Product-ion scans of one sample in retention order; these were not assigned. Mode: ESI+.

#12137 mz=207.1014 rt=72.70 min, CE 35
<mz_values>176.0501 177.0561 175.0121 191.9817 151.0186 188.9852 179.1487 147.0135 132.9818 129.0441 145.0963 89.0247 165.0381</mz_values>
<intensity_values>1.00 0.15 0.15 0.15 0.11 0.10 0.09 0.05 0.04 0.03 0.02 0.02 0.01</intensity_values>

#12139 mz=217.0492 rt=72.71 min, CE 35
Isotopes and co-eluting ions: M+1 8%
<mz_values>201.9474 173.0589 188.9785 116.9880 160.9799 145.0025 199.0805 114.9761 143.0607</mz_values>
<intensity_values>1.00 0.15 0.03 0.02 0.02 0.01 0.01 0.01 0.01</intensity_values>

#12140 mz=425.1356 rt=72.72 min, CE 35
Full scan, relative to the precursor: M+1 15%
<mz_values>407.2802 406.3040 290.1442 366.2494 365.2024 379.2459 256.9850 367.2403 337.1133 332.1300 282.2487 311.1146 323.1790 171.1394</mz_values>
<intensity_values>1.00 0.69 0.52 0.38 0.38 0.23 0.23 0.22 0.21 0.20 0.19 0.19 0.18 0.16</intensity_values>

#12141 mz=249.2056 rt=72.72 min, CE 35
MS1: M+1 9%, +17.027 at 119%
<mz_values>173.0023 115.0720 231.0777 116.9362 174.9795 100.9335 234.0901 207.1715 159.0393 191.0897 221.0459 193.0863 132.8514 189.0510</mz_values>
<intensity_values>1.00 0.25 0.17 0.14 0.09 0.07 0.04 0.03 0.03 0.02 0.02 0.02 0.02 0.02</intensity_values>

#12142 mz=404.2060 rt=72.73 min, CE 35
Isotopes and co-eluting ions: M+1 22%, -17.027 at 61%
<mz_values>388.1860 387.3793 359.1008 369.3149 281.2638 235.2535 355.8440 347.1256 317.1339 377.3338 326.1422 341.3844 277.2404 274.8414</mz_values>
<intensity_values>1.00 0.30 0.06 0.04 0.03 0.03 0.02 0.02 0.02 0.02 0.02 0.02 0.02 0.01</intensity_values>

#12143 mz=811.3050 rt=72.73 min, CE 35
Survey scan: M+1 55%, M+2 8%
<mz_values>681.4251 649.1622 764.7319 793.5228 737.4783 581.4649 631.6268 473.1545 693.5826 710.3701 751.2345 639.5125 792.5375 457.2286</mz_values>
<intensity_values>1.00 0.43 0.42 0.38 0.32 0.32 0.30 0.29 0.28 0.28 0.23 0.23 0.23 0.17</intensity_values>

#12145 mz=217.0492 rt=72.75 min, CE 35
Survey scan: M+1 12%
<mz_values>201.9844 172.9411 189.0678 160.9717 116.8833 145.0091 199.1194</mz_values>
<intensity_values>1.00 0.15 0.02 0.02 0.02 0.01 0.01</intensity_values>

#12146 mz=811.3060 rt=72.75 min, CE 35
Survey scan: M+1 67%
<mz_values>648.7625 425.2236 549.5200 792.3668 521.4179 722.4737 558.0416 793.3262 541.4769 351.2834 519.1115 775.5067 609.1536 649.4435</mz_values>
<intensity_values>1.00 0.90 0.44 0.44 0.43 0.41 0.41 0.32 0.30 0.27 0.26 0.21 0.21 0.20</intensity_values>

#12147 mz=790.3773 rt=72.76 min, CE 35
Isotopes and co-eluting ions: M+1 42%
<mz_values>772.4244 700.9179 289.2083 698.0254 758.6251 755.4437 628.2903 411.3809 627.4193 404.4001 552.5297 476.8931 746.3187 290.2870</mz_values>
<intensity_values>1.00 0.82 0.49 0.46 0.42 0.29 0.18 0.17 0.16 0.15 0.15 0.14 0.13 0.13</intensity_values>

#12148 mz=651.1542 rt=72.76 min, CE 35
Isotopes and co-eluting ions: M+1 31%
<mz_values>271.1021 519.0847 565.1649 433.0875 475.2287 632.7324 403.2499 501.0529 313.1625</mz_values>
<intensity_values>1.00 0.56 0.05 0.05 0.04 0.02 0.02 0.01 0.01</intensity_values>

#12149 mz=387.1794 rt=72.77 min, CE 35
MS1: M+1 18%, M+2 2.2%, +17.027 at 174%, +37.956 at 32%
<mz_values>282.1697 281.0199 370.2704 126.9542 263.0307 266.0340 264.2203 128.0013 119.0270 246.1994 265.0639 244.8730 145.0097 120.0082</mz_values>
<intensity_values>1.00 0.53 0.39 0.35 0.32 0.31 0.30 0.28 0.26 0.23 0.18 0.16 0.15 0.13</intensity_values>

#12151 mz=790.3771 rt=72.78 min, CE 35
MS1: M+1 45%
<mz_values>746.3494 771.6757 370.3427 630.7711 387.0157 597.7047 624.9378 488.2811 601.1976 744.4627 472.3199 628.6142 774.6010 705.6456</mz_values>
<intensity_values>1.00 0.58 0.45 0.44 0.43 0.42 0.36 0.35 0.31 0.31 0.28 0.27 0.25 0.24</intensity_values>

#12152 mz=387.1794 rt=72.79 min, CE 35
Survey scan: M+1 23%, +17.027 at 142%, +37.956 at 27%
<mz_values>282.1471 281.0926 126.9721 263.9434 266.1645 118.9307 263.0209 370.2281 144.9997 120.0760 234.0607 233.1365 127.9761 246.1428</mz_values>
<intensity_values>1.00 0.76 0.57 0.50 0.49 0.48 0.34 0.33 0.25 0.14 0.14 0.13 0.13 0.13</intensity_values>

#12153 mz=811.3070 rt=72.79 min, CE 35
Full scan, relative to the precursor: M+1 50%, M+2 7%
<mz_values>650.3386 632.4173 794.4516 430.2722 425.1441 649.5988 785.5510 793.7739 324.3347 562.7364 724.1375 613.4455 610.3588 667.4736</mz_values>
<intensity_values>1.00 0.70 0.57 0.35 0.32 0.30 0.29 0.28 0.22 0.22 0.21 0.20 0.18 0.17</intensity_values>

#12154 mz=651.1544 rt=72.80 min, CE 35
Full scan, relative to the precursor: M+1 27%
<mz_values>271.0288 519.1048 433.0070 565.0969 475.1687 632.9936 403.1687 501.0547 312.9078</mz_values>
<intensity_values>1.00 0.58 0.05 0.05 0.03 0.02 0.02 0.02 0.01</intensity_values>

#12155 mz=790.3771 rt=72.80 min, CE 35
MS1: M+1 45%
<mz_values>773.3314 494.1835 676.6188 610.1224 415.2995 745.6022 456.4479 730.7809 587.7248 647.1805 628.9933 674.5729 759.4562 336.2127</mz_values>
<intensity_values>1.00 0.50 0.43 0.42 0.36 0.35 0.34 0.33 0.30 0.28 0.27 0.26 0.25 0.20</intensity_values>

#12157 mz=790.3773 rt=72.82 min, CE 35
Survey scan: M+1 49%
<mz_values>396.9220 773.5415 745.3093 600.4341 628.1024 496.5704 353.3365 699.3759 267.0828 609.4831 735.6618 662.4247 465.1133 772.9151</mz_values>
<intensity_values>1.00 0.93 0.80 0.72 0.66 0.49 0.48 0.47 0.43 0.43 0.42 0.36 0.36 0.35</intensity_values>

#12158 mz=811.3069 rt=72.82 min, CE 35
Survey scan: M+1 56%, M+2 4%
<mz_values>650.3032 665.2512 794.2690 539.2972 683.5112 768.5936 410.8142 614.3359 485.3934 767.9479 521.4158 418.1468 425.4266 647.3766</mz_values>
<intensity_values>1.00 0.98 0.66 0.34 0.31 0.30 0.22 0.21 0.21 0.20 0.18 0.18 0.18 0.16</intensity_values>

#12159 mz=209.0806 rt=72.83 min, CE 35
<mz_values>153.0010 151.0803 191.0503 177.1180 178.1843 176.0257 194.0918 181.1343 180.2210 146.9373 167.1123 149.0648 166.1416 179.1643</mz_values>
<intensity_values>1.00 0.73 0.54 0.51 0.32 0.16 0.15 0.12 0.11 0.11 0.10 0.10 0.09 0.08</intensity_values>

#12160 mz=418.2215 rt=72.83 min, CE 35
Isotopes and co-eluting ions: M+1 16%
<mz_values>387.1288 281.1024 369.1855 267.0448 263.0910 400.4647</mz_values>
<intensity_values>1.00 0.06 0.05 0.04 0.03 0.01</intensity_values>

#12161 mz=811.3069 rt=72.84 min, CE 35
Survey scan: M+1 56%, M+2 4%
<mz_values>795.2762 651.2838 666.2536 633.6244 665.2282 519.0667 739.3095 684.2787 549.2057 571.3691 432.8135 512.3934 736.9398 572.8992</mz_values>
<intensity_values>1.00 0.91 0.77 0.75 0.62 0.40 0.35 0.34 0.29 0.28 0.28 0.27 0.27 0.26</intensity_values>

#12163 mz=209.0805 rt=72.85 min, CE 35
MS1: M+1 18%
<mz_values>150.9575 153.0738 190.9667 177.1159 166.9714 181.0310 176.0867 194.1521 178.0306 149.0873 135.0386 163.0653 179.0561 192.9364</mz_values>
<intensity_values>1.00 0.79 0.68 0.33 0.22 0.19 0.15 0.13 0.12 0.11 0.09 0.08 0.08 0.07</intensity_values>

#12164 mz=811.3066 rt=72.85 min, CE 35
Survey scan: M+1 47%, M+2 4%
<mz_values>684.3369 795.3683 665.1695 681.2141 794.2142 695.6682 433.0325 590.3737 720.2369 585.1216 501.2612 469.4900 507.8265 563.5347</mz_values>
<intensity_values>1.00 0.98 0.64 0.49 0.47 0.44 0.43 0.40 0.39 0.37 0.29 0.26 0.24 0.24</intensity_values>

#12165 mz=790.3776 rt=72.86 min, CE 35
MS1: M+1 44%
<mz_values>679.3828 774.6364 685.2806 225.1762 728.3455 293.3110 405.3927 734.4536 642.6091 605.3791 390.2660 628.4955 723.3123 369.3365</mz_values>
<intensity_values>1.00 0.49 0.44 0.32 0.31 0.27 0.26 0.24 0.24 0.23 0.22 0.22 0.22 0.19</intensity_values>

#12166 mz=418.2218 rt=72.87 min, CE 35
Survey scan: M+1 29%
<mz_values>387.1021 281.1096 369.2507 267.0986 265.1508 400.2005 263.1352</mz_values>
<intensity_values>1.00 0.07 0.06 0.04 0.02 0.02 0.02</intensity_values>

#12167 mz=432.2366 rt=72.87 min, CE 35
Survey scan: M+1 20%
<mz_values>387.0554 281.0813 369.2216 267.0660 415.1565 414.2562 262.9767 127.0460 265.2423</mz_values>
<intensity_values>1.00 0.08 0.07 0.05 0.04 0.04 0.02 0.01 0.01</intensity_values>

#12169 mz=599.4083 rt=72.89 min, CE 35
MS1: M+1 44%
<mz_values>507.3608 581.3763 221.1317 563.4831 281.2426 377.3319 441.4149 493.3884 373.4122 364.2615 209.1953 235.2327 299.3069 233.2055</mz_values>
<intensity_values>1.00 0.60 0.17 0.09 0.07 0.06 0.05 0.05 0.05 0.04 0.04 0.04 0.04 0.04</intensity_values>

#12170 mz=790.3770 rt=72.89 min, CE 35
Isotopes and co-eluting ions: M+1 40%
<mz_values>570.6404 748.3831 395.8596 773.7484 656.2050 674.1320 509.1437 620.5490 665.4775</mz_values>
<intensity_values>1.00 0.85 0.72 0.72 0.41 0.39 0.28 0.17 0.14</intensity_values>

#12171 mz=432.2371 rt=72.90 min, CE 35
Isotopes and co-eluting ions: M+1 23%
<mz_values>387.1249 369.2183 281.0514 267.0003 413.9942 262.9709 415.2561 126.8907</mz_values>
<intensity_values>1.00 0.09 0.06 0.05 0.03 0.03 0.02 0.01</intensity_values>

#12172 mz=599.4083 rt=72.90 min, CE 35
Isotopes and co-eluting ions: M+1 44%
<mz_values>508.4083 582.3645 507.3555 564.4124 221.2004 365.3781 442.3519 222.1968 490.3286 402.3794 233.1033 237.1136 493.3809 278.3059</mz_values>
<intensity_values>1.00 0.89 0.24 0.16 0.15 0.10 0.10 0.08 0.08 0.07 0.06 0.06 0.06 0.06</intensity_values>

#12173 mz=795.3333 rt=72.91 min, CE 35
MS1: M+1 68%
<mz_values>409.2286 705.5977 607.5109 777.2111 469.0722 661.3830 609.3187 633.3677 619.7009 379.0135 487.4861 655.9219 459.3224 507.0485</mz_values>
<intensity_values>1.00 0.05 0.04 0.04 0.03 0.02 0.02 0.02 0.02 0.02 0.02 0.02 0.02 0.02</intensity_values>

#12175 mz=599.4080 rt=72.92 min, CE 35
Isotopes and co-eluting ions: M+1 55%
<mz_values>507.4554 581.4667 221.1082 441.4014 563.4627 377.1481 237.1504 365.2759 391.3838 261.2834 206.9849 525.4059 209.0881 299.2477</mz_values>
<intensity_values>1.00 0.59 0.14 0.09 0.09 0.07 0.06 0.06 0.06 0.05 0.05 0.05 0.05 0.05</intensity_values>

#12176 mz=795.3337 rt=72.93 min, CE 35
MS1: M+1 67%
<mz_values>409.2242 707.8453 351.3862 763.3538 602.4632 603.2278 777.0056 778.8388 619.7358 523.5928 777.7465 349.1387 631.9128 741.6345</mz_values>
<intensity_values>1.00 0.04 0.04 0.03 0.03 0.03 0.03 0.03 0.02 0.02 0.02 0.01 0.01 0.01</intensity_values>

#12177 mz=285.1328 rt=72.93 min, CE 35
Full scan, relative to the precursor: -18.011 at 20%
<mz_values>267.1558 164.9995 270.0851 266.3333 122.9937 222.9087 257.9963 154.9614 238.8181 243.2709 253.1936 249.1883 257.0945 197.1953</mz_values>
<intensity_values>1.00 0.37 0.35 0.21 0.13 0.12 0.12 0.12 0.12 0.10 0.09 0.09 0.09 0.06</intensity_values>

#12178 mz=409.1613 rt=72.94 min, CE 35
<mz_values>390.3709 289.0989 391.3751 168.9803 379.1595 332.3874 349.1122 351.3775 291.2811 395.2277 209.0596 280.8391 170.1147 194.9870</mz_values>
<intensity_values>1.00 0.90 0.69 0.25 0.15 0.12 0.09 0.08 0.07 0.04 0.04 0.04 0.04 0.04</intensity_values>

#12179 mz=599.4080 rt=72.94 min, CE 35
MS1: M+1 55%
<mz_values>582.3493 508.3740 507.5809 221.1326 406.4219 564.5107 222.0172 378.3908 365.3694 209.1315 282.3001 446.3715 240.2925 262.1933</mz_values>
<intensity_values>1.00 0.82 0.42 0.14 0.12 0.12 0.09 0.08 0.07 0.06 0.05 0.05 0.04 0.04</intensity_values>

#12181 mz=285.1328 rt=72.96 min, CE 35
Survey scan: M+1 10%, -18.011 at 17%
<mz_values>267.2236 270.0513 164.9906 239.0995 253.1013 225.1359 271.0899 258.1317 223.0307 257.1937 242.2041 227.1228 197.1306 186.9186</mz_values>
<intensity_values>1.00 0.48 0.30 0.19 0.16 0.13 0.13 0.11 0.10 0.10 0.09 0.08 0.08 0.08</intensity_values>

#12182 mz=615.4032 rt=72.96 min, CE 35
<mz_values>523.3270 597.4554 221.0621 505.4140 389.3735 579.4532 509.3950 557.3487 541.4875 411.3279 359.2045 364.2487 407.1632 429.2430</mz_values>
<intensity_values>1.00 0.79 0.14 0.11 0.09 0.09 0.07 0.07 0.06 0.05 0.04 0.04 0.04 0.04</intensity_values>

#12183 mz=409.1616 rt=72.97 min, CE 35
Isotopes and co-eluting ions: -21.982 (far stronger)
<mz_values>289.1776 390.3066 391.3280 349.1541 168.9144 351.2307 169.9959 372.6563 379.3458 381.3051 267.2936 277.0041 373.4110 350.0882</mz_values>
<intensity_values>1.00 0.84 0.32 0.17 0.13 0.10 0.09 0.06 0.06 0.05 0.05 0.05 0.05 0.05</intensity_values>

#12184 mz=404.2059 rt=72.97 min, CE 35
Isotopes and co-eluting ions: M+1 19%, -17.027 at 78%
<mz_values>346.1189 286.0746 388.3573 389.1558 349.1060 245.8700 378.2026 344.1104 249.2035 266.1226 397.1011 346.7716 319.9838 251.8928</mz_values>
<intensity_values>1.00 0.25 0.13 0.12 0.05 0.03 0.03 0.02 0.02 0.02 0.02 0.02 0.02 0.02</intensity_values>

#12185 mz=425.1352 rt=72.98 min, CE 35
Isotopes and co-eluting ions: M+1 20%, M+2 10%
<mz_values>408.2929 307.2530 407.3334 291.3524 368.0226 267.1859 365.4156 269.2436 337.1620 352.6804 312.0362 136.9640 174.8163 235.2599</mz_values>
<intensity_values>1.00 0.81 0.56 0.44 0.40 0.30 0.25 0.25 0.24 0.23 0.23 0.22 0.17 0.16</intensity_values>

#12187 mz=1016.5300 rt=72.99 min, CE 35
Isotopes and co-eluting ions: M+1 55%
<mz_values>854.3429 707.4673 725.4360 836.4757 869.4524 887.2710 998.2345 689.3779 779.5967 604.2769 818.4257 529.5039 941.4408 622.3954</mz_values>
<intensity_values>1.00 0.49 0.14 0.12 0.07 0.07 0.05 0.04 0.03 0.03 0.02 0.02 0.02 0.01</intensity_values>

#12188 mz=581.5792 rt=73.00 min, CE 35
<mz_values>563.2790 386.6580 449.3057 521.3162 413.9501 509.4797 507.1505 493.2360 387.3309 287.3163 540.7120 251.2411 367.1412 485.0702</mz_values>
<intensity_values>1.00 0.48 0.37 0.30 0.29 0.27 0.26 0.23 0.23 0.21 0.20 0.20 0.20 0.19</intensity_values>

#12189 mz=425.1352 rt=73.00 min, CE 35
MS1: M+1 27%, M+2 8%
<mz_values>307.3589 408.2415 407.2423 358.6530 359.3633 384.8576 293.1843 194.9645 365.2827 417.0821 390.2815 343.7331 244.2929 279.2875</mz_values>
<intensity_values>1.00 0.79 0.72 0.47 0.41 0.35 0.28 0.22 0.20 0.19 0.18 0.17 0.17 0.13</intensity_values>

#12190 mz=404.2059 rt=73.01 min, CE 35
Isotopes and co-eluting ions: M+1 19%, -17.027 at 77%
<mz_values>346.1859 389.0528 286.1560 388.2641 387.1463 276.1372 320.2177 277.2382 315.2146 256.0870 313.1625 134.0202 355.1378 231.8274</mz_values>
<intensity_values>1.00 0.35 0.24 0.13 0.05 0.05 0.04 0.04 0.04 0.03 0.03 0.03 0.03 0.02</intensity_values>

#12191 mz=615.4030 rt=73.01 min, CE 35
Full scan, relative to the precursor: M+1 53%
<mz_values>524.4821 598.4350 523.3823 580.3946 506.5005 558.3670 221.0824 222.1186 510.4659 418.2092 542.2383 364.2181 457.4197 412.3376</mz_values>
<intensity_values>1.00 0.59 0.26 0.20 0.12 0.12 0.12 0.09 0.05 0.05 0.04 0.04 0.04 0.04</intensity_values>

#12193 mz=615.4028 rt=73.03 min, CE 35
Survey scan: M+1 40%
<mz_values>598.4075 524.3162 523.2200 221.0887 580.4324 430.3266 390.4279 542.4487 510.1159 364.4157 506.3750 558.4734 412.2797 249.2914</mz_values>
<intensity_values>1.00 0.89 0.14 0.11 0.09 0.09 0.08 0.08 0.07 0.06 0.05 0.05 0.05 0.04</intensity_values>

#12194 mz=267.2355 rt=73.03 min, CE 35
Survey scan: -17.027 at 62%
<mz_values>220.9582 120.9508 249.0490 105.0310 147.0578 209.0689 129.0676 219.1796 239.1282 93.0235 168.9001 111.0276 122.8853 252.1492</mz_values>
<intensity_values>1.00 0.88 0.79 0.28 0.27 0.22 0.19 0.17 0.17 0.14 0.13 0.11 0.11 0.10</intensity_values>

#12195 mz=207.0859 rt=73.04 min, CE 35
<mz_values>175.9939 151.0037 189.0765 177.1444 133.0217 174.9497 179.0881 191.9891 145.0587 146.9744 128.9303 88.9483 165.0072 149.1395</mz_values>
<intensity_values>1.00 0.35 0.25 0.18 0.15 0.14 0.13 0.13 0.10 0.10 0.09 0.07 0.03 0.03</intensity_values>

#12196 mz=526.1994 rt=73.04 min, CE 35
<mz_values>508.3541 468.3318 405.8890 309.3715 425.1354 290.2429 421.1376 307.3522 190.8561 490.9241 221.2750 362.1249 351.0863 400.2695</mz_values>
<intensity_values>1.00 0.56 0.43 0.42 0.40 0.37 0.33 0.32 0.28 0.27 0.26 0.23 0.21 0.19</intensity_values>

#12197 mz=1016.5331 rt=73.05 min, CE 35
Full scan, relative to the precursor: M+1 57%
<mz_values>854.4117 707.3949 725.3877 869.2494 836.5570 689.4156 998.3638 887.4360 529.3210 779.5194 818.4506 941.4078 307.9877 576.4231</mz_values>
<intensity_values>1.00 0.54 0.13 0.10 0.08 0.07 0.06 0.05 0.04 0.04 0.03 0.03 0.01 0.01</intensity_values>

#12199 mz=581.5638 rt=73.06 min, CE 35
<mz_values>563.0080 287.0317 387.3457 369.2031 521.2195 451.4954 563.6644 544.8781 491.8098 315.1176 267.1256 342.3281 539.2930 425.3562</mz_values>
<intensity_values>1.00 0.22 0.21 0.18 0.17 0.16 0.15 0.14 0.13 0.13 0.13 0.13 0.12 0.12</intensity_values>

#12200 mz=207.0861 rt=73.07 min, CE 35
<mz_values>176.0337 151.0097 189.0356 132.9240 191.9648 177.1201 175.1465 144.9831 128.9369 146.9823 178.9682 89.0010 110.9070 165.0396</mz_values>
<intensity_values>1.00 0.54 0.45 0.25 0.20 0.20 0.20 0.17 0.14 0.14 0.13 0.11 0.05 0.04</intensity_values>

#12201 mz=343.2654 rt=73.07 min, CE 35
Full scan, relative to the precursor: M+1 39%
<mz_values>325.1826 307.3203 282.9523 315.2724 269.1464</mz_values>
<intensity_values>1.00 0.02 0.01 0.01 0.01</intensity_values>

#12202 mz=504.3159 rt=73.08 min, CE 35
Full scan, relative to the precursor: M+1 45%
<mz_values>469.2593 487.1389 325.0344 486.2710 441.1034 387.2361 457.7394 383.9925 233.1804 301.2189 335.3233 215.1303 370.3491 413.0800</mz_values>
<intensity_values>1.00 0.92 0.81 0.80 0.60 0.59 0.37 0.33 0.30 0.27 0.20 0.19 0.18 0.16</intensity_values>

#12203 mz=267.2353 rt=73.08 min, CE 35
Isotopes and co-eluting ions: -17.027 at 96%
<mz_values>121.0475 220.9803 249.0387 104.9897 219.1961 146.9792 168.9161 110.9556 92.8588 231.0419 189.0589 128.9220 122.8740 252.0411</mz_values>
<intensity_values>1.00 0.83 0.55 0.35 0.22 0.22 0.16 0.16 0.14 0.11 0.10 0.10 0.09 0.08</intensity_values>

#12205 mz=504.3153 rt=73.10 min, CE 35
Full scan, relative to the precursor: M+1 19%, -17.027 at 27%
<mz_values>469.3715 325.3172 487.0542 387.3320 486.2924 370.2007 468.7306 307.3629 441.1089 384.0291 431.4052 490.1661 449.3600 494.7483</mz_values>
<intensity_values>1.00 0.40 0.32 0.28 0.23 0.20 0.18 0.15 0.14 0.13 0.12 0.10 0.09 0.08</intensity_values>

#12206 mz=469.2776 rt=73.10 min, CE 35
<mz_values>307.2681 451.3121 215.1991 415.2304 433.3554 233.1674 323.2617 397.2686 341.3237 182.9532 213.2221 147.0003 172.9924 235.1191</mz_values>
<intensity_values>1.00 0.39 0.36 0.29 0.24 0.19 0.15 0.12 0.12 0.11 0.10 0.09 0.09 0.08</intensity_values>

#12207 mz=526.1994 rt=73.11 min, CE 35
<mz_values>508.2799 507.4695 509.3398 392.2834 491.1059 250.9072 438.1265 405.3606 255.1095 464.1594 191.0071 410.3620 451.9081 363.6624</mz_values>
<intensity_values>1.00 0.66 0.43 0.40 0.30 0.29 0.26 0.21 0.20 0.20 0.19 0.18 0.17 0.14</intensity_values>

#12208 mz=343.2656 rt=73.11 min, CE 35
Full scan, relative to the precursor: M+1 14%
<mz_values>325.1977 307.2574 297.3499 247.1732</mz_values>
<intensity_values>1.00 0.04 0.02 0.02</intensity_values>

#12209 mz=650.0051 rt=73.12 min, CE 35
<mz_values>632.4174 631.1893 271.1239 474.9733 487.0829 543.0579 456.1912 593.1919 267.8285 575.4320 591.3755 441.4941 379.1310 617.6956</mz_values>
<intensity_values>1.00 0.65 0.56 0.34 0.33 0.32 0.28 0.27 0.21 0.21 0.20 0.18 0.18 0.17</intensity_values>

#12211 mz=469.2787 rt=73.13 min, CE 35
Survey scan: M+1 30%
<mz_values>307.3104 215.1458 451.3217 415.3265 433.3428 233.1666 173.0167 159.1271 323.2664 341.2713 213.2622 305.2957 299.1808 335.2424</mz_values>
<intensity_values>1.00 0.36 0.35 0.28 0.24 0.15 0.13 0.12 0.11 0.10 0.08 0.08 0.08 0.08</intensity_values>

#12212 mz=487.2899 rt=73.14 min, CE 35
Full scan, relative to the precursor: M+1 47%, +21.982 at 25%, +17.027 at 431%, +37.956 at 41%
<mz_values>441.1202 469.2588 367.1728 355.0659 429.2583 389.1773 335.3569 470.0946 425.1286 427.1846 457.8421 308.0756 325.2656 302.1901</mz_values>
<intensity_values>1.00 0.17 0.06 0.04 0.04 0.04 0.04 0.03 0.03 0.02 0.02 0.02 0.02 0.02</intensity_values>

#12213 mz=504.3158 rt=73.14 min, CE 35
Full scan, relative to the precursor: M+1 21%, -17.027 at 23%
<mz_values>301.1949 487.3710 470.2965 326.2632 431.0074 488.2772 401.3625 338.3189 419.4015 425.3253 442.3081 431.9119 469.4700 417.2302</mz_values>
<intensity_values>1.00 0.29 0.28 0.13 0.10 0.06 0.06 0.05 0.04 0.04 0.04 0.03 0.03 0.03</intensity_values>

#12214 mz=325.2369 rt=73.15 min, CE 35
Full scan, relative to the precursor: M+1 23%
<mz_values>233.1270 269.2336 307.1815 268.1186 215.1169 251.0634 205.1944 135.0995 149.0012 283.0358 217.1936 123.0699 120.9867 158.9859</mz_values>
<intensity_values>1.00 0.57 0.55 0.48 0.43 0.10 0.07 0.07 0.07 0.04 0.04 0.03 0.03 0.03</intensity_values>

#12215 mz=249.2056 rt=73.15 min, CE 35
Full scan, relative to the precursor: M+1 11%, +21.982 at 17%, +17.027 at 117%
<mz_values>174.1049 232.0938 173.0395 204.2270 208.0611 115.8908 222.0685 123.8408 190.1722 233.2657 177.9415 135.9655 180.0590 118.0893</mz_values>
<intensity_values>1.00 0.60 0.45 0.35 0.33 0.24 0.22 0.22 0.22 0.15 0.14 0.14 0.12 0.12</intensity_values>

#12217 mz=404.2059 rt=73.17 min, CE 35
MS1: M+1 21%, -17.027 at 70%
<mz_values>386.9858 340.9928 267.1560 369.1817</mz_values>
<intensity_values>1.00 0.02 0.01 0.01</intensity_values>

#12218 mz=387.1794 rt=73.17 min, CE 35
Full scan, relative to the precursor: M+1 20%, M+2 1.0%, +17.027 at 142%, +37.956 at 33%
<mz_values>281.0493 263.0173 126.9936 118.9694 265.1095 233.1362 245.0281 144.9360 369.2377 136.9971 203.1116 327.1723 221.1602 255.2354</mz_values>
<intensity_values>1.00 0.73 0.48 0.38 0.32 0.21 0.20 0.16 0.11 0.11 0.08 0.04 0.04 0.04</intensity_values>

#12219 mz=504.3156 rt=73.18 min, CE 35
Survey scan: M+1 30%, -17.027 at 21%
<mz_values>301.1234 487.2155 470.1820 431.1043 326.1960 341.1281 387.2095 169.1436 469.1866 491.1965 414.7628 488.0367 415.3883 337.2438</mz_values>
<intensity_values>1.00 0.42 0.20 0.14 0.12 0.12 0.09 0.08 0.07 0.07 0.07 0.07 0.07 0.06</intensity_values>

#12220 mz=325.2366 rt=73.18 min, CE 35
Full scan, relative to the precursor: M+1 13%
<mz_values>233.2045 268.1275 307.3257 215.2174 269.1286 251.1721 205.2298 135.0779 235.2495 149.0795 173.0845 159.1083 289.2445 121.0896</mz_values>
<intensity_values>1.00 0.59 0.54 0.42 0.35 0.08 0.06 0.05 0.04 0.03 0.03 0.03 0.03 0.03</intensity_values>

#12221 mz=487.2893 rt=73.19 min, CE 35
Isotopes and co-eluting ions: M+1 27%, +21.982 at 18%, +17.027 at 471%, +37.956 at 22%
<mz_values>441.1573 469.3512 413.2942 472.0021 367.2158 439.3163 450.7968 427.2366 421.1182 392.6671 431.3003 452.1990 265.0711 277.1719</mz_values>
<intensity_values>1.00 0.39 0.12 0.11 0.08 0.07 0.07 0.07 0.06 0.06 0.06 0.05 0.05 0.05</intensity_values>

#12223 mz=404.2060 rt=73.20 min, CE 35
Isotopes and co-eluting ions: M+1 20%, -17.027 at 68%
<mz_values>387.1992 369.0253 341.2147</mz_values>
<intensity_values>1.00 0.02 0.01</intensity_values>

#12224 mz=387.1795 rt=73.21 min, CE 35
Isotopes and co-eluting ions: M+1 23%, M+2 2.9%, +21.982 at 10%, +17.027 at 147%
<mz_values>281.0398 263.0412 127.0772 119.0408 265.0023 233.0888 369.3524 245.1090 145.0607 137.0572 255.2211 271.2966 341.3311 214.8246</mz_values>
<intensity_values>1.00 0.57 0.44 0.36 0.31 0.21 0.20 0.15 0.12 0.09 0.06 0.06 0.04 0.04</intensity_values>

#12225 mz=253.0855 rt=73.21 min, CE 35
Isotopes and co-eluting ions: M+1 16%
<mz_values>150.9797 238.1020 235.1239 225.1065 128.9966 196.9650 151.9178 102.9871 167.0638 223.1521 250.9777 169.1794 165.2059 174.9851</mz_values>
<intensity_values>1.00 0.22 0.14 0.11 0.10 0.05 0.05 0.04 0.03 0.03 0.03 0.02 0.02 0.02</intensity_values>

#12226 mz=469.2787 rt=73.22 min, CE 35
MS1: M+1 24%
<mz_values>308.2322 452.3320 416.2826 434.3219 307.2232 216.2476 215.1470 234.2317 378.1641 350.1342 342.3478 233.2900 360.2825 214.0956</mz_values>
<intensity_values>1.00 0.53 0.45 0.39 0.37 0.27 0.16 0.14 0.13 0.12 0.12 0.11 0.11 0.11</intensity_values>

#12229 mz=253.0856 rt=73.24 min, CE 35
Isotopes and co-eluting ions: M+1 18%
<mz_values>150.9358 238.0633 129.0206 225.0607 197.0784 235.2773 151.9305 167.1410 179.1313 103.0241 146.8613 207.1208 210.9986 210.1366</mz_values>
<intensity_values>1.00 0.18 0.11 0.11 0.07 0.06 0.05 0.04 0.03 0.02 0.02 0.02 0.02 0.02</intensity_values>

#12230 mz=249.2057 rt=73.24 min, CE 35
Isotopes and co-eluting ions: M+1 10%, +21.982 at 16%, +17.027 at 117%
<mz_values>173.1239 114.8587 230.9205 116.9850 100.8891 175.0233 132.9770 234.0690 221.1236 193.0984 203.0493 207.0502 191.1244 122.8422</mz_values>
<intensity_values>1.00 0.36 0.12 0.10 0.08 0.06 0.02 0.02 0.02 0.02 0.01 0.01 0.01 0.01</intensity_values>

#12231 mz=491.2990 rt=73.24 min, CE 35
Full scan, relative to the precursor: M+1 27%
<mz_values>473.4294 327.2807 309.3212 146.9392 472.8178 217.1649 221.0074 253.2340 235.0747 455.4016 165.1273 255.2904 474.4236 271.3072</mz_values>
<intensity_values>1.00 0.57 0.51 0.20 0.13 0.08 0.06 0.04 0.04 0.04 0.03 0.02 0.02 0.01</intensity_values>

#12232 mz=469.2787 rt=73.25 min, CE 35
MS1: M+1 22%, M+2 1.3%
<mz_values>308.1782 452.3225 416.3433 307.2058 434.3371 216.1556 234.2005 215.1593 232.2611 342.3291 160.0771 324.3835 350.3396 398.3823</mz_values>
<intensity_values>1.00 0.54 0.44 0.42 0.34 0.22 0.16 0.15 0.12 0.09 0.09 0.09 0.08 0.08</intensity_values>

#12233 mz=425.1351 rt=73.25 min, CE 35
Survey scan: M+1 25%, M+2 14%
<mz_values>407.1499 406.1823 365.2680 374.9342 379.1562 119.9340 289.9595 367.4475 301.2524 219.1004 189.1371 381.1999 371.0173 190.9237</mz_values>
<intensity_values>1.00 0.44 0.35 0.32 0.30 0.29 0.28 0.25 0.21 0.18 0.17 0.17 0.17 0.16</intensity_values>

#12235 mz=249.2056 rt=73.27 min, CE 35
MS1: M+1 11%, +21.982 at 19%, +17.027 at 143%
<mz_values>173.0413 114.8931 231.0447 116.8951 174.9397 234.1543 100.9971 193.0836 203.0414 191.0409 206.0245 177.2202 219.1255 207.0373</mz_values>
<intensity_values>1.00 0.29 0.13 0.11 0.07 0.05 0.04 0.02 0.02 0.02 0.01 0.01 0.01 0.01</intensity_values>

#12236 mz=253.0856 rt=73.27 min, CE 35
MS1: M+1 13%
<mz_values>150.9754 151.9456 239.0894 128.9824 236.0177 238.1647 226.0065 129.9856 210.1060 166.9954 225.2068 206.1016 198.1087 208.0783</mz_values>
<intensity_values>1.00 0.42 0.12 0.10 0.10 0.10 0.06 0.05 0.04 0.04 0.04 0.03 0.03 0.03</intensity_values>

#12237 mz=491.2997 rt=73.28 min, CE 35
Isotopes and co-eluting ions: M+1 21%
<mz_values>473.2649 327.2818 309.2744 147.0945 221.0825 217.2422 253.1127 291.2208 235.2946 433.1354 271.2965 399.3513 316.8506 455.2528</mz_values>
<intensity_values>1.00 0.45 0.38 0.16 0.07 0.07 0.07 0.05 0.05 0.02 0.02 0.02 0.01 0.01</intensity_values>

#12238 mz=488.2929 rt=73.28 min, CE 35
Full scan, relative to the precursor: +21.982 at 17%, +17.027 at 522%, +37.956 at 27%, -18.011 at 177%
<mz_values>470.4079 452.1536 326.2517 471.3150 442.1674 453.0247 439.1649 415.0367 368.2097 410.4774 352.3079 211.1215 204.7987 430.1765</mz_values>
<intensity_values>1.00 0.24 0.20 0.17 0.17 0.16 0.16 0.14 0.13 0.13 0.10 0.10 0.10 0.09</intensity_values>

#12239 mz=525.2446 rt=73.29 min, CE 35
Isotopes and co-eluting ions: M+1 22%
<mz_values>467.4218 507.1227 465.1041 421.2299 267.2698 426.9634 327.3088 423.2328 310.8511 481.6525 479.3331 295.1812 391.2114 395.4223</mz_values>
<intensity_values>1.00 0.90 0.66 0.36 0.34 0.33 0.31 0.31 0.28 0.27 0.23 0.22 0.20 0.18</intensity_values>

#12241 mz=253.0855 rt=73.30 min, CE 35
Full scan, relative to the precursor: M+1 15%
<mz_values>253.0878 150.9192 151.9636 237.9660 239.0100 128.9880 226.1570 225.1232 167.0694 197.1728 236.0775 130.0473 179.2076 185.1977</mz_values>
<intensity_values>1.00 0.20 0.07 0.03 0.02 0.02 0.01 0.01 0.01 0.01 0.01 0.01 0.01 0.01</intensity_values>

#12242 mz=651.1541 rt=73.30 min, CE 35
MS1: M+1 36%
<mz_values>271.0401 519.1903 565.0155 433.1727 475.1812 501.1095 633.2069 403.1542 439.2997 453.2669 313.0189</mz_values>
<intensity_values>1.00 0.63 0.06 0.05 0.03 0.02 0.02 0.02 0.01 0.01 0.01</intensity_values>

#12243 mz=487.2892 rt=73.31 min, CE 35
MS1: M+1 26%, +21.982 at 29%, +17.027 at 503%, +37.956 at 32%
<mz_values>470.2772 442.1573 478.9070 471.4511 447.1168 316.2837 332.3095 421.2686 308.3615 249.2296 267.1376 460.2801 376.4436 233.2451</mz_values>
<intensity_values>1.00 0.32 0.29 0.20 0.18 0.16 0.15 0.14 0.14 0.14 0.13 0.12 0.11 0.11</intensity_values>

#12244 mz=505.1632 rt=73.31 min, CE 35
<mz_values>301.1653 487.1609 469.1275 470.3682 486.5025 325.2115 456.1919 253.0854 261.0620 431.2880 339.3459 307.2402 233.1095 447.0522</mz_values>
<intensity_values>1.00 0.59 0.52 0.29 0.22 0.22 0.12 0.10 0.08 0.06 0.06 0.06 0.05 0.05</intensity_values>

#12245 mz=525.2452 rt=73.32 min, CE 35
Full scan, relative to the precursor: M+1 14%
<mz_values>507.2161 467.4498 465.3392 293.1870 353.1611 398.8330 363.3333 348.8703 318.1947 479.4609 489.4935 398.0019 420.4518 409.0974</mz_values>
<intensity_values>1.00 0.44 0.41 0.40 0.38 0.30 0.26 0.22 0.21 0.21 0.17 0.16 0.15 0.15</intensity_values>

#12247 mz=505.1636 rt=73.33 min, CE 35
<mz_values>301.0875 469.1213 486.2522 325.2916 487.1869 470.2896 233.2117 326.1431 252.9900 445.2900 461.0284 459.2007 271.1550 423.3206</mz_values>
<intensity_values>1.00 0.61 0.53 0.53 0.41 0.36 0.23 0.13 0.12 0.12 0.12 0.07 0.07 0.07</intensity_values>

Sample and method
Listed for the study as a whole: Petroselinum crispum, blank sample
MS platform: LTQ-FT (Thermo Fisher Scientific)
This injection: organism: Petroselinum crispum; tissue: shoot; treatment: greenhouse grown
Data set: LC-MS analysis of parsley
